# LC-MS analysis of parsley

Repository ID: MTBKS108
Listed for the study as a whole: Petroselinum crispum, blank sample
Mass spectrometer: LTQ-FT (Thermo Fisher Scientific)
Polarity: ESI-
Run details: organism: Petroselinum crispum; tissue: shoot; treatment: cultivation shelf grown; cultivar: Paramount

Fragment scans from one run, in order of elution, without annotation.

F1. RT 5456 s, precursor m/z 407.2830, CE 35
389.4306 : 1.000

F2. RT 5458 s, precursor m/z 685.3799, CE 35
277.3116 : 1.000
513.0441 : 0.347
639.0657 : 0.295
621.1575 : 0.239
612.2163 : 0.130
443.0534 : 0.130
626.8790 : 0.128
235.0395 : 0.095
648.1931 : 0.091
663.9918 : 0.089
666.9639 : 0.082
487.0970 : 0.074
668.0184 : 0.074
605.1616 : 0.069
639.8608 : 0.064
608.4620 : 0.057
477.7161 : 0.055
641.7595 : 0.054
280.3039 : 0.054
666.2723 : 0.040

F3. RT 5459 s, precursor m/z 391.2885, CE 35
345.2202 : 1.000
373.4068 : 0.411
276.1137 : 0.137
374.3308 : 0.056

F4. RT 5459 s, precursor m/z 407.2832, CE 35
389.3524 : 1.000
343.2932 : 0.070

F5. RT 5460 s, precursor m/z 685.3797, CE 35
277.3278 : 1.000
513.1448 : 0.452
621.0064 : 0.292
667.5005 : 0.222
638.8380 : 0.204
668.5569 : 0.069
639.4961 : 0.068
253.2404 : 0.045
391.2089 : 0.044
363.4336 : 0.040

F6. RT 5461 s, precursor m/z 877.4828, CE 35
812.9812 : 1.000
841.0565 : 0.854
793.0912 : 0.542
858.7998 : 0.306
833.4879 : 0.295
831.2637 : 0.280
814.7936 : 0.274
832.7768 : 0.215
845.1125 : 0.212
731.5716 : 0.200
411.6565 : 0.180
613.4914 : 0.168
726.4231 : 0.136
322.2024 : 0.130
339.0459 : 0.114
277.2277 : 0.104
802.2728 : 0.092
609.3265 : 0.091
379.1005 : 0.079
444.4732 : 0.067
849.4225 : 0.048
832.1192 : 0.042

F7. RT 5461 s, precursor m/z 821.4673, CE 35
803.4294 : 1.000
295.1900 : 0.201
524.3301 : 0.151
695.8340 : 0.122
457.7585 : 0.114
509.1743 : 0.095
606.9251 : 0.092
777.3098 : 0.087
679.4882 : 0.070
763.7823 : 0.064
807.2587 : 0.052

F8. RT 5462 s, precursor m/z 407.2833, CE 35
389.3477 : 1.000
343.3823 : 0.077

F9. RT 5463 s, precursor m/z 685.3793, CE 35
277.3092 : 1.000
513.2013 : 0.881
639.1169 : 0.298
621.1783 : 0.264
653.3935 : 0.144
668.4695 : 0.106
667.6038 : 0.069
665.2286 : 0.043

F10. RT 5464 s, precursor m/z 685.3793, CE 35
278.3393 : 1.000
514.2708 : 0.565
668.3837 : 0.449
640.0098 : 0.192
622.2142 : 0.182
513.5641 : 0.161
659.0123 : 0.136
625.3145 : 0.126
431.4294 : 0.124
360.9607 : 0.120
557.8464 : 0.094
669.2130 : 0.088
495.9971 : 0.082
539.2370 : 0.067
584.5164 : 0.047
506.1130 : 0.047
578.4306 : 0.046
605.2333 : 0.044
407.3077 : 0.042

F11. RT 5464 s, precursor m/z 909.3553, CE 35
885.0802 : 1.000
870.6982 : 0.601
379.3598 : 0.399
801.7399 : 0.363
764.4761 : 0.347
397.1469 : 0.343
805.5580 : 0.323
891.4651 : 0.308
844.9269 : 0.260
862.6502 : 0.230
592.1225 : 0.215
825.2791 : 0.195
311.7817 : 0.149
659.3814 : 0.144
714.5660 : 0.139
890.4740 : 0.086
848.9374 : 0.085
729.3951 : 0.080
593.2088 : 0.080
872.3679 : 0.055
826.3226 : 0.045
715.8853 : 0.040

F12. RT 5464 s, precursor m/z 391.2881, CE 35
345.1524 : 1.000
373.3872 : 0.295
276.1595 : 0.118
327.3596 : 0.081
374.4215 : 0.043

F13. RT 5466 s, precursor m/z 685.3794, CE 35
278.2129 : 1.000
514.2303 : 0.802
640.0587 : 0.773
277.2623 : 0.771
622.0922 : 0.632
668.3121 : 0.307
625.3053 : 0.272
513.0602 : 0.255
666.1220 : 0.132
287.1004 : 0.126
626.2471 : 0.123
360.3208 : 0.113
550.1429 : 0.102
381.3835 : 0.096
651.6441 : 0.096
369.4168 : 0.094
576.2570 : 0.087
240.8599 : 0.086
275.1499 : 0.086
474.8550 : 0.085
669.2758 : 0.076
425.0756 : 0.070

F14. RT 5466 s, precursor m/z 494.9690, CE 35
432.0608 : 1.000
431.0480 : 0.212
256.2789 : 0.149
255.3084 : 0.085

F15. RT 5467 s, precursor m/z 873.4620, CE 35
703.3664 : 1.000
275.0936 : 0.375
855.5906 : 0.251
591.5158 : 0.128
437.2812 : 0.106
854.9727 : 0.101
563.3758 : 0.099
827.3298 : 0.098
291.2185 : 0.089
597.5781 : 0.088
840.1137 : 0.085
785.9808 : 0.075
805.3168 : 0.074
837.6306 : 0.074
282.8837 : 0.072
382.2075 : 0.066
611.3887 : 0.064
705.3234 : 0.062
809.0826 : 0.062
776.8353 : 0.059
615.1808 : 0.056
853.1580 : 0.049

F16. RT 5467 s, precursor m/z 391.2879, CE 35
345.1666 : 1.000
373.3341 : 0.347
327.3578 : 0.168
276.1812 : 0.127
375.4502 : 0.058
309.3660 : 0.040

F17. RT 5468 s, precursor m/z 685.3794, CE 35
278.2418 : 1.000
277.2740 : 0.913
514.0468 : 0.678
622.0707 : 0.575
513.1407 : 0.546
640.1132 : 0.358
642.4305 : 0.125
605.5704 : 0.117
253.2422 : 0.105
602.2247 : 0.104
639.2314 : 0.100
433.0300 : 0.072
542.2936 : 0.056
616.3397 : 0.048
667.9709 : 0.048
669.2703 : 0.047
650.2784 : 0.046
663.9858 : 0.041

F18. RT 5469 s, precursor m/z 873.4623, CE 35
703.3577 : 1.000
275.1831 : 0.580
855.4718 : 0.301
705.3250 : 0.097
767.7937 : 0.096
837.5414 : 0.070
615.5590 : 0.067
801.5148 : 0.062
791.5651 : 0.057
739.8543 : 0.054
683.5218 : 0.053
826.7084 : 0.051
813.0646 : 0.044
463.4130 : 0.042
789.2473 : 0.041

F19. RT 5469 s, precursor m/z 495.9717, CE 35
431.0526 : 1.000
432.0725 : 0.778
256.2019 : 0.140
255.2375 : 0.076
477.4118 : 0.042

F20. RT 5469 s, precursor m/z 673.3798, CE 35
627.1024 : 1.000
655.6812 : 0.197
600.7657 : 0.087
555.4217 : 0.083
605.2177 : 0.076
323.2058 : 0.069
627.7318 : 0.069
631.3068 : 0.063
447.4393 : 0.043

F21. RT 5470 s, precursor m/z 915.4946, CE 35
871.7499 : 1.000
873.6407 : 0.560
898.7288 : 0.292
821.2813 : 0.282
509.4164 : 0.246
415.1623 : 0.214
521.1540 : 0.213
853.7527 : 0.199
845.4405 : 0.194
644.3589 : 0.176
526.4845 : 0.169
832.6248 : 0.165
567.6170 : 0.144
761.3057 : 0.135
899.4755 : 0.123
693.2291 : 0.116
894.8845 : 0.116
694.9525 : 0.100
869.7659 : 0.079
577.6446 : 0.051

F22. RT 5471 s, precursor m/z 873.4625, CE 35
703.3155 : 1.000
855.5366 : 0.584
275.2995 : 0.532
615.4043 : 0.520
597.3812 : 0.424
689.3955 : 0.192
277.1699 : 0.189
691.0905 : 0.167
291.3044 : 0.150
705.4604 : 0.117
329.2491 : 0.077
421.0028 : 0.076
587.0684 : 0.071
697.5601 : 0.070
257.1781 : 0.066
811.2611 : 0.065
813.5192 : 0.061
635.8708 : 0.060
703.9412 : 0.056
831.9750 : 0.050
778.1378 : 0.048
606.4195 : 0.046

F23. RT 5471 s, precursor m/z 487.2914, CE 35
425.3415 : 1.000
443.3086 : 0.360
469.3493 : 0.298
470.3078 : 0.233
441.2270 : 0.149
450.8586 : 0.100
422.2304 : 0.099
393.4451 : 0.088
447.2061 : 0.073
471.4647 : 0.066
313.0466 : 0.060
281.1446 : 0.058
388.4662 : 0.054
414.1230 : 0.053
458.3567 : 0.052
333.3148 : 0.045

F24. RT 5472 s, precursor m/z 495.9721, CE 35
432.0703 : 1.000
431.0196 : 0.486
256.3239 : 0.171

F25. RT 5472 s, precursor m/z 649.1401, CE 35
605.3071 : 1.000
630.9936 : 0.461
604.6807 : 0.189
631.7228 : 0.137
588.3391 : 0.135
603.4641 : 0.126
602.3317 : 0.101
586.3328 : 0.097
565.1549 : 0.084
587.6495 : 0.078
605.9155 : 0.058
277.0269 : 0.052
577.2175 : 0.052
452.4218 : 0.043

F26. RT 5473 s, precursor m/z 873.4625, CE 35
703.3383 : 1.000
275.1854 : 0.829
704.4756 : 0.788
855.6149 : 0.441
856.5165 : 0.247
705.5760 : 0.245
597.5624 : 0.218
813.7874 : 0.127
579.7391 : 0.125
788.3327 : 0.120
787.4836 : 0.118
681.5877 : 0.111
333.2093 : 0.111
450.3167 : 0.111
291.1187 : 0.078
664.0842 : 0.078
545.2801 : 0.077
614.9373 : 0.065
777.6482 : 0.063
857.7126 : 0.061
577.9349 : 0.058
596.6534 : 0.055

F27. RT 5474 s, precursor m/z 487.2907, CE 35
425.5099 : 1.000
441.2215 : 0.245
469.1451 : 0.241
443.5289 : 0.225
423.3876 : 0.112
430.1122 : 0.109
251.3018 : 0.091
470.4101 : 0.064
414.7209 : 0.056
471.4970 : 0.054
261.0631 : 0.051
295.0142 : 0.047

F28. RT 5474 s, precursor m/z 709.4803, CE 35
279.2997 : 1.000
447.4348 : 0.134
664.2113 : 0.050
692.5078 : 0.050
448.4515 : 0.042

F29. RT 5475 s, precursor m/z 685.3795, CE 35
641.4378 : 1.000
515.2147 : 0.609
277.3104 : 0.563
623.1010 : 0.397
669.7394 : 0.341
278.2803 : 0.277
279.2608 : 0.192
639.4659 : 0.188
375.0750 : 0.167
509.1104 : 0.156
659.4796 : 0.142
622.0705 : 0.125
352.3815 : 0.117
670.5861 : 0.116
376.9538 : 0.101
309.0079 : 0.100
339.3917 : 0.075
603.3525 : 0.065
447.2785 : 0.063
559.3663 : 0.063
474.8839 : 0.057
541.6946 : 0.052

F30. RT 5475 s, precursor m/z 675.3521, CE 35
279.2474 : 1.000
215.1353 : 0.641
476.4191 : 0.393
216.1855 : 0.193
657.6721 : 0.145
477.5361 : 0.090
394.3274 : 0.085
397.3074 : 0.082
557.4231 : 0.048
631.1700 : 0.046
